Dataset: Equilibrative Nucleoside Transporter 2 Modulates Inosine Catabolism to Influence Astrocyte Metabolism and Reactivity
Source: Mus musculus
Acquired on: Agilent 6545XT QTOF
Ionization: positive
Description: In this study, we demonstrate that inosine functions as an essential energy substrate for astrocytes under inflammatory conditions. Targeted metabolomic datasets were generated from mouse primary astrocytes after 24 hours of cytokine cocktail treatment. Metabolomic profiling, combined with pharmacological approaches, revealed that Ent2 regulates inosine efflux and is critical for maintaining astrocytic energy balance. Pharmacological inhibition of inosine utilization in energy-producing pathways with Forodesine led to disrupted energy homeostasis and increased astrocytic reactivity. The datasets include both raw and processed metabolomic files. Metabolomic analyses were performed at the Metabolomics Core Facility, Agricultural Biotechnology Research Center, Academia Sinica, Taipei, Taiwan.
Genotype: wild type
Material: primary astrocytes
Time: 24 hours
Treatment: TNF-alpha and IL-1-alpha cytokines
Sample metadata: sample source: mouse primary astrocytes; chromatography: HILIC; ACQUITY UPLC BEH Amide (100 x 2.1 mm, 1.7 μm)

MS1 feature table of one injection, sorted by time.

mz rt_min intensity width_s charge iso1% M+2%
176.876 14.64 2.9e2 2 - - -
97.065 14.66 6.6e2 19 - - -
79.054 14.66 2.8e2 4 - - -
180.102 14.67 2.9e2 4 - - -
425.362 14.67 2.6e2 9 - - -
123.092 14.68 3.6e2 6 - - -
119.087 14.68 2.8e2 4 - - -
77.038 14.69 3.9e2 16 - - -
104.071 14.69 3.1e2 12 - - -
449.357 14.69 2.8e2 4 - - -
174.161 14.69 2.5e2 4 - - -
91.054 14.70 3.1e2 3 - - -
75.092 14.71 5.4e2 59 - - -
184.920 14.71 3.1e2 14 - - -
146.926 14.72 4.0e2 92 - - -
169.133 14.72 2.9e2 5 - - -
73.085 14.74 4.9e2 40 - - -
217.104 14.74 3.6e2 23 - - -
95.060 14.74 3.0e2 5 - - -
391.284 14.75 3.4e2 17 - - -
139.051 14.75 2.9e2 6 - - -
483.414 14.77 3.2e2 4 - - -
393.285 14.78 3.8e2 12 - - -
174.161 14.78 2.8e2 6 - - -
91.054 14.79 2.9e2 4 - - -
79.054 14.80 2.6e2 4 - - -
113.060 14.81 3.4e2 21 - - -
485.430 14.81 2.7e2 3 - - -
78.955 14.81 2.6e2 6 - - -
109.101 14.84 3.6e2 8 - - -
169.085 14.85 3.3e2 19 - - -
176.875 14.87 3.7e2 13 - - -
180.978 14.87 3.7e2 13 - - -
222.113 14.88 4.6e2 84 - - -
110.060 14.88 2.6e2 3 - - -
213.208 14.89 2.6e2 4 - - -
391.284 14.90 3.1e2 9 - - -
142.122 14.91 3.5e2 7 - - -
84.964 14.93 3.0e2 8 - - -
485.429 14.95 2.8e2 4 - - -
